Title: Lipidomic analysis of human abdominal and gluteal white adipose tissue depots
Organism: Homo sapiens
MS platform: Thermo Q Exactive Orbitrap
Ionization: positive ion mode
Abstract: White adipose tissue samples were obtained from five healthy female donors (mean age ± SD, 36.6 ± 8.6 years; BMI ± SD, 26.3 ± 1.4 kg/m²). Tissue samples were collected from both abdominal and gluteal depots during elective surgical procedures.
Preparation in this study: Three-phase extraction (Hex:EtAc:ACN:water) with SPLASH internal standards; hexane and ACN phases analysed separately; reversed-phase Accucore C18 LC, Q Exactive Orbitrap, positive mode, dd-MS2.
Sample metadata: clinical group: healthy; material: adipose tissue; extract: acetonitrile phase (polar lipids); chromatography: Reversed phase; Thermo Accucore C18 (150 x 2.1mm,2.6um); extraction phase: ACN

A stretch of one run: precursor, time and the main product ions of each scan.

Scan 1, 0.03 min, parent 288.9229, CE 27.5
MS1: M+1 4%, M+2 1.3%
ProductMz: 90.9773 220.9350 96.9628
RelativeIntensity: 1.000 0.127 0.019

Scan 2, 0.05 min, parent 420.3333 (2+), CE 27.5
ProductMz: 195.1231 135.1171 65.5746 294.8792 191.1800 96.9633 133.0861 89.0604 153.1275 95.0861
RelativeIntensity: 1.000 0.811 0.541 0.401 0.365 0.259 0.244 0.224 0.221 0.213

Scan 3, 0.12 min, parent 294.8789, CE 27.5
ProductMz: 164.9209 90.9773 286.9490 96.9224 244.9022 277.2171 137.0601 57.0707 226.8918 167.1434
RelativeIntensity: 1.000 0.134 0.122 0.082 0.072 0.062 0.059 0.053 0.050 0.042

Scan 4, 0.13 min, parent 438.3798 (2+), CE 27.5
ProductMz: 89.0604 133.0862 239.1494 66.3149 80.9486 164.9210 177.1124 90.9774 96.9652 284.8505
RelativeIntensity: 1.000 0.966 0.688 0.377 0.235 0.193 0.173 0.164 0.155 0.095

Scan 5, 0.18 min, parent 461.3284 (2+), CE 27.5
ProductMz: 89.0604 133.0862 135.1172 66.3151 177.1126 96.9649 149.1175 191.1798 164.9211 66.3221
RelativeIntensity: 1.000 0.824 0.616 0.470 0.386 0.269 0.257 0.245 0.205 0.197

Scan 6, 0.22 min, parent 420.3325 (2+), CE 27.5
ProductMz: 135.1172 195.1232 65.5778 191.1797 294.8788 89.0604 96.9639 95.0862 121.1017 133.0863
RelativeIntensity: 1.000 0.776 0.674 0.529 0.343 0.299 0.260 0.245 0.214 0.205

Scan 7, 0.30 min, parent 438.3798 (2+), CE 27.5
ProductMz: 133.0862 89.0604 239.1493 65.9604 96.9642 164.9210 177.1127 71.0863 195.1229 149.1177
RelativeIntensity: 1.000 0.901 0.783 0.599 0.268 0.264 0.202 0.194 0.182 0.169

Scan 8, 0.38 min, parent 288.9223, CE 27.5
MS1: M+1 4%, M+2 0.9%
ProductMz: 90.9773 220.9348 96.9632
RelativeIntensity: 1.000 0.125 0.022

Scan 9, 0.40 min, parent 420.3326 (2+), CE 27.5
ProductMz: 135.1172 195.1231 65.5802 294.8790 191.1797 164.9207 89.0603 95.0861 284.8502 121.1016
RelativeIntensity: 1.000 0.903 0.553 0.372 0.332 0.296 0.258 0.251 0.218 0.216

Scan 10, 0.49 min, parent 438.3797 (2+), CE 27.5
ProductMz: 133.0862 89.0604 239.1494 66.3200 164.9209 96.9637 177.1126 80.9485 71.0863 151.0969
RelativeIntensity: 1.000 0.723 0.692 0.366 0.179 0.178 0.151 0.144 0.140 0.131

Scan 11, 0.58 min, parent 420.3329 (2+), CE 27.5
ProductMz: 195.1231 135.1172 191.1798 89.0603 66.3205 294.8788 151.0968 121.1016 133.0862 164.9208
RelativeIntensity: 1.000 0.836 0.445 0.291 0.265 0.254 0.190 0.183 0.166 0.158

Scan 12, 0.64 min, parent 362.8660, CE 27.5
ProductMz: 164.9209 294.8790 139.0427 90.9773 158.9644 286.9491 244.9021 226.8917 129.0185 96.9635
RelativeIntensity: 1.000 0.342 0.261 0.245 0.144 0.135 0.118 0.100 0.095 0.064

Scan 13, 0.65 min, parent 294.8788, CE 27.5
ProductMz: 164.9209 65.9693 90.9773 286.9486 244.9022 226.8912 96.9223 137.0600 96.9639 109.0652
RelativeIntensity: 1.000 0.121 0.118 0.112 0.080 0.068 0.063 0.055 0.050 0.042

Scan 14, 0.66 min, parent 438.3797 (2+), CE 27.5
ProductMz: 133.0862 89.0603 239.1494 65.9651 65.9631 164.9210 177.1122 80.9484 96.9626 71.0862
RelativeIntensity: 1.000 0.905 0.843 0.459 0.295 0.254 0.228 0.203 0.201 0.201

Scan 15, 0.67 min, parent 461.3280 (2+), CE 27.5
ProductMz: 89.0604 133.0863 135.1171 66.3210 96.9632 177.1127 149.1173 107.0860 66.3272 66.3286
RelativeIntensity: 1.000 0.925 0.781 0.471 0.298 0.223 0.221 0.199 0.198 0.198

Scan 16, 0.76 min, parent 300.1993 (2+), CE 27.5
ProductMz: 193.1390 102.0919 123.1173 216.1235 202.1078 143.0944 302.1968 250.1548 300.1993 218.1755
RelativeIntensity: 1.000 0.758 0.606 0.593 0.318 0.296 0.290 0.240 0.219 0.206

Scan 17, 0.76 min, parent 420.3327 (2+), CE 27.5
ProductMz: 102.0919 123.1172 320.1707 80.9485 216.9230 158.9644 90.9773 226.9518 184.1700 195.1230
RelativeIntensity: 1.000 0.269 0.208 0.206 0.185 0.180 0.163 0.123 0.097 0.087

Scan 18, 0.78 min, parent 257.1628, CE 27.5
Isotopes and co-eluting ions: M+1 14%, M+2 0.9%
ProductMz: 257.1629 96.9645
RelativeIntensity: 1.000 0.013

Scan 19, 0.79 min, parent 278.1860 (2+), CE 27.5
ProductMz: 171.1257 58.0660 123.1172 258.1704 216.1234 202.1078 140.1436 159.0655 278.1862 81.0706
RelativeIntensity: 1.000 0.527 0.494 0.481 0.428 0.253 0.197 0.184 0.133 0.114

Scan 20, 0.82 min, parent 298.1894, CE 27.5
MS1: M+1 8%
ProductMz: 257.1629 216.1234 298.1886 87.0447 159.0654
RelativeIntensity: 1.000 0.074 0.020 0.016 0.011

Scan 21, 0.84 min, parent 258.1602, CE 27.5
ProductMz: 65.9300 65.9280 58.0660 96.9622 96.9654 123.1173 158.1181 118.0866
RelativeIntensity: 1.000 0.706 0.463 0.370 0.363 0.349 0.320 0.275

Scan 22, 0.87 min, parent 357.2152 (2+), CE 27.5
ProductMz: 216.1235 250.1548 143.0944 123.1173 202.1078 159.0655 416.2289 220.9348 184.1337 90.9773
RelativeIntensity: 1.000 0.708 0.491 0.460 0.350 0.239 0.239 0.132 0.126 0.125

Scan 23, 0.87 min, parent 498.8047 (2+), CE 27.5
ProductMz: 216.1235 391.7442 219.1747 123.1173 226.9519 284.6837 158.9645 202.1078 90.9773 699.4079
RelativeIntensity: 1.000 0.419 0.381 0.365 0.359 0.288 0.277 0.243 0.165 0.157

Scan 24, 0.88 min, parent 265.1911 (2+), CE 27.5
ProductMz: 86.0972 220.1781 265.1916 102.0919 123.1173 219.1747 183.1133 215.1520 346.2233 144.1022
RelativeIntensity: 1.000 0.352 0.275 0.114 0.090 0.067 0.057 0.037 0.037 0.036

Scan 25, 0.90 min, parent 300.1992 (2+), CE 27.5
ProductMz: 193.1390 102.0919 123.1173 216.1235 218.1755 143.0944 250.1547 202.1077 302.1967 300.1990
RelativeIntensity: 1.000 0.685 0.681 0.610 0.389 0.341 0.310 0.308 0.270 0.196

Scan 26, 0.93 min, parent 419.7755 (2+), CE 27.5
ProductMz: 312.7150 216.1234 123.1173 202.1077 212.1650 419.7755 541.3498 313.2166 140.1436 171.1258
RelativeIntensity: 1.000 0.867 0.705 0.599 0.323 0.289 0.275 0.264 0.242 0.203

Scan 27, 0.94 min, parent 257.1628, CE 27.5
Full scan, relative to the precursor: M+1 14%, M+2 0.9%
ProductMz: 257.1628 96.9626 102.0920 96.9659 172.9565 171.8626 202.1076 232.2207 162.1498 121.1553
RelativeIntensity: 1.000 0.031 0.026 0.020 0.019 0.016 0.016 0.016 0.015 0.014

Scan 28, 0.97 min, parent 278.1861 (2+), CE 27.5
ProductMz: 171.1257 123.1173 258.1705 216.1235 58.0658 202.1078 278.1866 140.1437 159.0655 156.1386
RelativeIntensity: 1.000 0.448 0.429 0.360 0.352 0.209 0.164 0.156 0.152 0.126

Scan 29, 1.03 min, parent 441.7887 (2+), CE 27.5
ProductMz: 102.0919 216.1234 334.7281 123.1172 284.6837 441.7886 202.1077 335.2296 585.3756 234.1779
RelativeIntensity: 1.000 0.934 0.858 0.680 0.436 0.416 0.376 0.303 0.259 0.245

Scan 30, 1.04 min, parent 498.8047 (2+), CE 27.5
ProductMz: 216.1234 123.1172 391.7441 284.6837 202.1077 485.2869 699.4071 291.1939 159.0655 284.1860
RelativeIntensity: 1.000 0.410 0.395 0.362 0.266 0.173 0.142 0.136 0.118 0.114

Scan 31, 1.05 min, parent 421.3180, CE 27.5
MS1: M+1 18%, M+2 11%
ProductMz: 376.2601 394.2706
RelativeIntensity: 1.000 0.044

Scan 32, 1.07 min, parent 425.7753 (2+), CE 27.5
ProductMz: 284.6837 425.7754 384.7362 123.1173 202.1077 207.1495 219.1747 184.1336 385.2380 285.1848
RelativeIntensity: 1.000 0.750 0.669 0.429 0.354 0.325 0.320 0.270 0.180 0.160

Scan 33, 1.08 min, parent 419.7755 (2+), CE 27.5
ProductMz: 312.7150 216.1235 123.1173 202.1078 419.7756 140.1437 313.2166 212.1649 541.3501 341.2440
RelativeIntensity: 1.000 0.786 0.743 0.612 0.392 0.341 0.312 0.270 0.251 0.218

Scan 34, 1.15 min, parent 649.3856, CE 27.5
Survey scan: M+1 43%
ProductMz: 235.1809 86.0972
RelativeIntensity: 1.000 0.678

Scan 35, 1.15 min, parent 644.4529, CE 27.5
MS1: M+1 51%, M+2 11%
ProductMz: 230.2484
RelativeIntensity: 1.000

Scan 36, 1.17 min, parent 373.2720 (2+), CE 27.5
ProductMz: 102.0920 373.2725 362.2696 219.1748 123.1173 302.1968 562.3752 234.1780 441.3335 62.0609
RelativeIntensity: 1.000 0.830 0.596 0.511 0.492 0.468 0.290 0.268 0.153 0.144

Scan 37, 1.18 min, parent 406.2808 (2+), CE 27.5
ProductMz: 185.0813 102.0919 129.0186 306.2068 259.1544 144.1022 96.9634 245.1383 123.1172 629.4012
RelativeIntensity: 1.000 0.606 0.323 0.225 0.218 0.214 0.186 0.146 0.140 0.112

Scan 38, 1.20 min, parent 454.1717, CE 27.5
ProductMz: 159.0768 307.1293 325.1398 72.0452 219.1747 177.0873 141.0661 149.0600
RelativeIntensity: 1.000 0.113 0.095 0.042 0.032 0.029 0.014 0.013

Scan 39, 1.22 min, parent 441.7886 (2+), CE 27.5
ProductMz: 216.1234 102.0919 334.7281 123.1173 441.7888 284.6837 202.1078 119.0860 585.3755 335.2297
RelativeIntensity: 1.000 0.947 0.892 0.689 0.448 0.421 0.375 0.367 0.263 0.245

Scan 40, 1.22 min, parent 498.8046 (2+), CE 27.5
ProductMz: 216.1234 391.7440 123.1172 284.6837 202.1077 699.4069 485.2863 291.1938 392.2456 284.1861
RelativeIntensity: 1.000 0.406 0.386 0.334 0.276 0.144 0.142 0.131 0.113 0.108

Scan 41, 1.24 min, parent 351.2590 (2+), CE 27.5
ProductMz: 351.2591 258.1705 219.1747 362.2695 212.1648 58.0660 72.0452 123.1172 140.1436 90.9773
RelativeIntensity: 1.000 0.871 0.856 0.647 0.569 0.561 0.527 0.508 0.318 0.315

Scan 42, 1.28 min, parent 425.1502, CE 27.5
ProductMz: 219.1747 207.1495 58.0660 122.0968
RelativeIntensity: 1.000 0.717 0.397 0.011

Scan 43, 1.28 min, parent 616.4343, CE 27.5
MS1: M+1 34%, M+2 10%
ProductMz: 230.2483 251.1029 133.0862 89.0602
RelativeIntensity: 1.000 0.020 0.016 0.014

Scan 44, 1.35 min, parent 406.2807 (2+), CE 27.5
ProductMz: 185.0813 102.0919 129.0187 259.1549 123.1174 96.9646 306.2070 144.1023 356.7413 212.1184
RelativeIntensity: 1.000 0.480 0.310 0.244 0.209 0.172 0.148 0.146 0.133 0.133

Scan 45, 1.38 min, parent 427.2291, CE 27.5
ProductMz: 427.2291 220.1781 208.1531 58.0660 221.1812 207.1495 219.1747 209.1564 164.9209 59.0693
RelativeIntensity: 1.000 0.710 0.456 0.420 0.420 0.324 0.314 0.164 0.109 0.078

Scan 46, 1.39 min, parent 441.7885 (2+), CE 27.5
ProductMz: 216.1235 102.0919 334.7281 123.1173 284.6837 441.7887 202.1077 335.2297 585.3759 234.1780
RelativeIntensity: 1.000 0.979 0.913 0.762 0.510 0.500 0.429 0.327 0.273 0.258

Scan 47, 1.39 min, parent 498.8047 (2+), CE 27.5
ProductMz: 216.1235 219.1748 391.7442 123.1173 284.6838 202.1077 164.9209 485.2868 699.4078 291.1937
RelativeIntensity: 1.000 0.502 0.385 0.383 0.359 0.297 0.145 0.143 0.130 0.116

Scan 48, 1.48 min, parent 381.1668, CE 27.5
ProductMz: 327.1418 267.1207 281.1364 164.9208 207.0632 253.0689 225.0738 211.0580 96.9652 271.0794
RelativeIntensity: 1.000 0.371 0.208 0.113 0.050 0.047 0.036 0.033 0.027 0.027

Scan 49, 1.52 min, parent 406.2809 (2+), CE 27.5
ProductMz: 185.0812 129.0186 102.0919 65.9422 245.1388 259.1549 356.7417 123.1173 96.9638 219.1747
RelativeIntensity: 1.000 0.453 0.368 0.269 0.212 0.172 0.134 0.133 0.110 0.104

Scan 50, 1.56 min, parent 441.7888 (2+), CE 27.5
ProductMz: 334.7281 216.1234 102.0919 123.1173 284.6838 202.1078 441.7888 335.2296 585.3760 485.2867
RelativeIntensity: 1.000 0.972 0.931 0.690 0.396 0.391 0.345 0.298 0.263 0.224

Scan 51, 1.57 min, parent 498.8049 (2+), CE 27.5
ProductMz: 216.1235 123.1172 391.7440 284.6839 265.1228 202.1077 164.9209 485.2879 699.4070 291.1938
RelativeIntensity: 1.000 0.445 0.357 0.350 0.291 0.269 0.264 0.161 0.144 0.126

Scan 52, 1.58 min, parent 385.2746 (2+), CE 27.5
ProductMz: 102.0919 385.2741 334.7281 123.1172 585.3757 234.1780 202.1077 335.2300 284.1861 184.1699
RelativeIntensity: 1.000 0.291 0.246 0.236 0.188 0.145 0.140 0.138 0.106 0.099

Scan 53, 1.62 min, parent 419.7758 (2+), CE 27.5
ProductMz: 312.7150 216.1235 123.1173 202.1078 419.7755 541.3498 212.1648 140.1435 313.2164 135.1172
RelativeIntensity: 1.000 0.793 0.612 0.544 0.304 0.293 0.255 0.252 0.246 0.232

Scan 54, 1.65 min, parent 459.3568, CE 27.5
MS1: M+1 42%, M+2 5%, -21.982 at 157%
ProductMz: 459.3570 96.9649 107.9674 89.0604 306.8525 133.0864 51.0396 80.9486 164.9207 123.1170
RelativeIntensity: 1.000 0.091 0.066 0.060 0.055 0.046 0.046 0.036 0.034 0.031

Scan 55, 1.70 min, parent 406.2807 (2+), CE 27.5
ProductMz: 185.0813 129.0186 102.0920 259.1548 66.3284 245.1389 123.1173 212.1189 164.9210 96.9628
RelativeIntensity: 1.000 0.368 0.217 0.208 0.178 0.160 0.100 0.092 0.070 0.069

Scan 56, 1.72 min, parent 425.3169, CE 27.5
ProductMz: 219.1748 207.1496 357.1477 58.0660 90.9773 220.9349 96.9644 202.1078 123.1173 288.9225
RelativeIntensity: 1.000 0.761 0.579 0.338 0.287 0.245 0.163 0.109 0.093 0.090

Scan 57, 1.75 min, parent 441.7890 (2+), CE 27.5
ProductMz: 334.7281 216.1235 102.0919 123.1173 441.7887 202.1077 284.6838 234.1780 335.2298 357.1476
RelativeIntensity: 1.000 0.988 0.985 0.766 0.423 0.409 0.387 0.354 0.339 0.338

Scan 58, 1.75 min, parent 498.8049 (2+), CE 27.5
ProductMz: 216.1234 164.9209 123.1172 391.7440 284.6837 202.1077 699.4061 485.2868 291.1937 159.0654
RelativeIntensity: 1.000 0.633 0.399 0.366 0.321 0.280 0.187 0.151 0.135 0.127

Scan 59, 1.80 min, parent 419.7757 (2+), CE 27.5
ProductMz: 312.7149 216.1234 123.1172 202.1077 135.1172 419.7752 195.1230 140.1436 313.2166 541.3499
RelativeIntensity: 1.000 0.836 0.661 0.626 0.398 0.397 0.338 0.307 0.268 0.254

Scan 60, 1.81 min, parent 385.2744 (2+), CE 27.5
ProductMz: 102.0919 334.7281 385.2736 123.1172 585.3762 234.1779 202.1076 335.2296 284.1862 184.1698
RelativeIntensity: 1.000 0.296 0.282 0.254 0.233 0.169 0.159 0.105 0.103 0.097

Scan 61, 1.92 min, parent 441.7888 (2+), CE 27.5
ProductMz: 216.1234 334.7281 102.0919 123.1172 284.6837 441.7888 202.1077 335.2296 234.1779 585.3761
RelativeIntensity: 1.000 0.941 0.899 0.692 0.501 0.437 0.431 0.312 0.275 0.273

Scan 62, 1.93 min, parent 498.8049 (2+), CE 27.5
ProductMz: 216.1234 284.6837 123.1173 164.9208 391.7442 202.1078 699.4073 485.2866 159.0655 294.8794
RelativeIntensity: 1.000 0.437 0.427 0.314 0.308 0.284 0.176 0.148 0.127 0.121

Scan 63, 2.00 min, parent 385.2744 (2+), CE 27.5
ProductMz: 102.0919 334.7278 385.2737 123.1172 585.3753 335.2296 234.1780 202.1077 184.1698 193.1389
RelativeIntensity: 1.000 0.313 0.297 0.275 0.194 0.176 0.165 0.137 0.134 0.111

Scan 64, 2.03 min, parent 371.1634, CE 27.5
ProductMz: 371.1633 268.2639 96.9650 89.0603 129.0550 164.9211 95.0861 81.0705 96.9616 147.0656
RelativeIntensity: 1.000 0.913 0.140 0.055 0.044 0.044 0.041 0.037 0.037 0.034

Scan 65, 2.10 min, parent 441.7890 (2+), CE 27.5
ProductMz: 216.1234 334.7280 102.0919 123.1172 284.6837 441.7890 202.1077 585.3756 284.1860 335.2299
RelativeIntensity: 1.000 0.978 0.951 0.722 0.516 0.394 0.376 0.320 0.263 0.262

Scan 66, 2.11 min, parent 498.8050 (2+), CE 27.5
ProductMz: 216.1234 164.9208 123.1173 391.7439 284.6836 202.1077 294.8789 291.1942 699.4091 485.2858
RelativeIntensity: 1.000 0.460 0.459 0.428 0.352 0.300 0.171 0.159 0.147 0.140

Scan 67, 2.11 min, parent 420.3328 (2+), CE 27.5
ProductMz: 219.1746 135.1171 195.1231 123.1172 313.2164 216.1235 202.2167 191.1796 312.7148 202.1078
RelativeIntensity: 1.000 0.675 0.599 0.389 0.366 0.332 0.304 0.274 0.222 0.221

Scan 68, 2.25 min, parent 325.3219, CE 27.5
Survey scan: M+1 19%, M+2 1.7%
ProductMz: 325.3218 159.0767 307.2642 95.0861 121.1016 81.0705 284.7200 164.9208 96.9629 96.9659
RelativeIntensity: 1.000 0.021 0.016 0.014 0.012 0.012 0.011 0.009 0.007 0.006

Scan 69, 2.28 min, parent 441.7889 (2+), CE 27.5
ProductMz: 216.1234 102.0919 334.7280 123.1172 284.6838 202.1077 441.7887 585.3754 89.0603 335.2295
RelativeIntensity: 1.000 0.922 0.921 0.728 0.401 0.388 0.388 0.337 0.313 0.272

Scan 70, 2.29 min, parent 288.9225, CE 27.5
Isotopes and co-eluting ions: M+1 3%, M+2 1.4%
ProductMz: 90.9773 220.9350 96.9636
RelativeIntensity: 1.000 0.112 0.019

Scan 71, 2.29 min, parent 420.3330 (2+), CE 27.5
ProductMz: 135.1172 195.1231 123.1172 216.1234 191.1794 313.2169 202.1077 89.0604 312.7146 65.6200
RelativeIntensity: 1.000 0.815 0.420 0.413 0.392 0.363 0.347 0.333 0.325 0.305

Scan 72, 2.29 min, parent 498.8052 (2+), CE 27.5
ProductMz: 216.1234 164.9209 123.1172 391.7444 265.1230 202.1077 133.0863 284.6838 294.8792 485.2874
RelativeIntensity: 1.000 0.520 0.439 0.401 0.324 0.307 0.284 0.273 0.221 0.177

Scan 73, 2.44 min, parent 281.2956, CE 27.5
ProductMz: 281.2956 82.9456 164.9209 95.0862
RelativeIntensity: 1.000 0.015 0.006 0.006

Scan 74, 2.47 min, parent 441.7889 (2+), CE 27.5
ProductMz: 334.7280 216.1234 102.0919 123.1172 284.6836 441.7882 202.1077 335.2299 585.3755 89.0603
RelativeIntensity: 1.000 0.968 0.900 0.681 0.515 0.419 0.410 0.309 0.303 0.300

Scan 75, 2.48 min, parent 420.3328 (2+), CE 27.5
ProductMz: 135.1172 195.1232 216.1234 89.0604 123.1172 313.2169 312.7147 96.9642 191.1797 133.0861
RelativeIntensity: 1.000 0.962 0.438 0.419 0.412 0.405 0.402 0.395 0.374 0.351

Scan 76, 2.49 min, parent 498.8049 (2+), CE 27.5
ProductMz: 216.1234 164.9208 391.7439 123.1172 284.6837 202.1077 294.8791 699.4067 291.1941 485.2860
RelativeIntensity: 1.000 0.567 0.411 0.396 0.306 0.260 0.240 0.195 0.161 0.140

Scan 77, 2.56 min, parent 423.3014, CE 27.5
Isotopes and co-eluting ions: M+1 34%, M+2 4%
ProductMz: 338.2482 423.3013 58.0660 96.9641
RelativeIntensity: 1.000 0.312 0.049 0.017

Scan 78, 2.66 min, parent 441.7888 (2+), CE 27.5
ProductMz: 216.1235 334.7281 102.0919 123.1173 284.6836 202.1078 441.7891 357.1477 585.3756 234.1781
RelativeIntensity: 1.000 0.875 0.865 0.669 0.501 0.384 0.355 0.323 0.292 0.287

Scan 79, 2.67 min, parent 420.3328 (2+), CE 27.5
ProductMz: 195.1232 135.1172 65.6217 191.1800 202.1078 123.1173 216.1234 89.0605 95.0862 312.7153
RelativeIntensity: 1.000 0.932 0.574 0.456 0.448 0.366 0.353 0.350 0.263 0.256

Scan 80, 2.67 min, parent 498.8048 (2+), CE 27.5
ProductMz: 216.1235 164.9208 284.6836 391.7443 123.1172 202.1077 294.8789 485.2865 699.4084 226.9522
RelativeIntensity: 1.000 0.871 0.404 0.393 0.387 0.259 0.217 0.195 0.182 0.167

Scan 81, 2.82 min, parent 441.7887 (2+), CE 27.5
ProductMz: 334.7281 102.0919 216.1235 123.1172 284.6838 202.1079 441.7880 357.1474 220.9349 234.1780
RelativeIntensity: 1.000 0.992 0.967 0.743 0.584 0.491 0.480 0.463 0.337 0.325

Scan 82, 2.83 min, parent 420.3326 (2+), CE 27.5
ProductMz: 195.1231 135.1172 191.1797 294.8785 133.0864 89.0603 216.1235 202.1077 95.0862 96.9629
RelativeIntensity: 1.000 0.814 0.349 0.261 0.261 0.260 0.230 0.230 0.228 0.216

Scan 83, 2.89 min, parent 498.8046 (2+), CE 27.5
ProductMz: 216.1234 164.9208 391.7441 123.1172 284.6837 202.1077 294.8792 226.9519 485.2864 89.0603
RelativeIntensity: 1.000 0.695 0.481 0.426 0.352 0.306 0.279 0.274 0.183 0.161

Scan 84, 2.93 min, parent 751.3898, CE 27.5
ProductMz: 751.3955 718.4167 457.2324 96.9645 695.3522 441.2360 703.3915 500.2499 514.2651 675.3613
RelativeIntensity: 1.000 0.104 0.038 0.018 0.018 0.016 0.014 0.014 0.013 0.009

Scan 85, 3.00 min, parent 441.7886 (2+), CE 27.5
ProductMz: 216.1234 334.7280 102.0919 123.1173 284.6839 441.7892 202.1076 65.7398 357.1474 585.3753
RelativeIntensity: 1.000 0.965 0.708 0.500 0.402 0.370 0.358 0.321 0.296 0.271

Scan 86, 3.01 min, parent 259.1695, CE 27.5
ProductMz: 129.0186 259.1699 203.1070 57.0708 185.0812 189.0761 68.9977 188.0834
RelativeIntensity: 1.000 0.184 0.076 0.070 0.044 0.038 0.017 0.011

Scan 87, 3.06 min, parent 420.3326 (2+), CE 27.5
ProductMz: 195.1230 135.1172 191.1797 89.0604 123.1173 216.1234 95.0861 202.1077 312.7148 171.1380
RelativeIntensity: 1.000 0.868 0.468 0.349 0.292 0.273 0.270 0.261 0.250 0.243

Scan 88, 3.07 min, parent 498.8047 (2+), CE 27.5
ProductMz: 216.1234 164.9208 123.1171 284.6835 391.7433 294.8789 202.1079 226.9519 699.4075 158.9643
RelativeIntensity: 1.000 0.828 0.463 0.403 0.324 0.323 0.294 0.260 0.201 0.188

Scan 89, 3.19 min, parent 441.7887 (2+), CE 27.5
ProductMz: 216.1234 334.7281 102.0919 123.1173 284.6836 357.1475 202.1078 441.7889 220.9351 585.3751
RelativeIntensity: 1.000 0.831 0.742 0.593 0.423 0.390 0.373 0.354 0.285 0.264

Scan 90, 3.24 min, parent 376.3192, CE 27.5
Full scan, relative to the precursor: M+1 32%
ProductMz: 376.3192 164.9209 135.1172 222.8796 96.9644 151.0968 95.0861 109.1016
RelativeIntensity: 1.000 0.018 0.014 0.009 0.008 0.007 0.007 0.005

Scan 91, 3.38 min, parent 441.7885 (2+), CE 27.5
ProductMz: 216.1233 102.0919 334.7278 123.1172 284.6834 202.1076 357.1474 220.9346 441.7887 585.3759
RelativeIntensity: 1.000 0.951 0.831 0.772 0.531 0.452 0.394 0.350 0.341 0.295

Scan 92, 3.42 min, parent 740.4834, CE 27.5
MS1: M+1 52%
ProductMz: 259.1697 203.1070 96.9639 307.1301
RelativeIntensity: 1.000 0.028 0.014 0.010

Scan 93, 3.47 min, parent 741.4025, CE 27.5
ProductMz: 741.4070 323.1598 441.2368 463.2187 259.1697 260.1731 685.3436 481.2296 407.1549 370.1996
RelativeIntensity: 1.000 0.337 0.307 0.208 0.171 0.114 0.056 0.052 0.028 0.025

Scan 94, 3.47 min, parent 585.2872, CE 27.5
ProductMz: 159.0764 307.1286 141.0659 107.0494 149.0598 72.0450 325.1391 163.1115 455.1812 177.0869
RelativeIntensity: 1.000 0.350 0.168 0.057 0.035 0.034 0.031 0.021 0.016 0.014

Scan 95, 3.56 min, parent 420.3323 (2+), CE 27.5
ProductMz: 135.1171 195.1230 171.1382 191.1798 89.0604 95.0862 216.1235 123.1174 133.0863 60.0816
RelativeIntensity: 1.000 0.975 0.616 0.439 0.325 0.255 0.253 0.250 0.242 0.227

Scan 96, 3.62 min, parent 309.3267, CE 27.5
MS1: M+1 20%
ProductMz: 309.3269 59.0500 164.9209 96.9643 101.0967
RelativeIntensity: 1.000 0.012 0.008 0.007 0.006

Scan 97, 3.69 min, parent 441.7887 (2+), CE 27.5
ProductMz: 216.1233 334.7281 102.0919 123.1172 357.1471 284.6836 202.1075 441.7877 220.9346 585.3755
RelativeIntensity: 1.000 0.891 0.742 0.655 0.563 0.560 0.451 0.448 0.359 0.339

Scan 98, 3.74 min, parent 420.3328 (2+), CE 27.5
ProductMz: 195.1230 135.1171 171.1382 191.1797 90.9772 313.2168 80.9485 89.0604 216.1230 133.0862
RelativeIntensity: 1.000 0.879 0.605 0.464 0.323 0.317 0.316 0.315 0.314 0.309

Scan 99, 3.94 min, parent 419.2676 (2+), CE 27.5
ProductMz: 65.7703 419.2671 312.7142 164.9208 90.9772 216.1232 202.1161 96.9654 201.1120 123.1171
RelativeIntensity: 1.000 0.760 0.645 0.441 0.352 0.323 0.321 0.316 0.277 0.271

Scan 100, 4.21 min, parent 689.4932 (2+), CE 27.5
ProductMz: 133.0862 237.1124 177.1125 293.1754 117.0915 259.1701 260.1734 209.1177 159.0768 102.0681
RelativeIntensity: 1.000 0.503 0.373 0.167 0.148 0.138 0.123 0.107 0.103 0.102
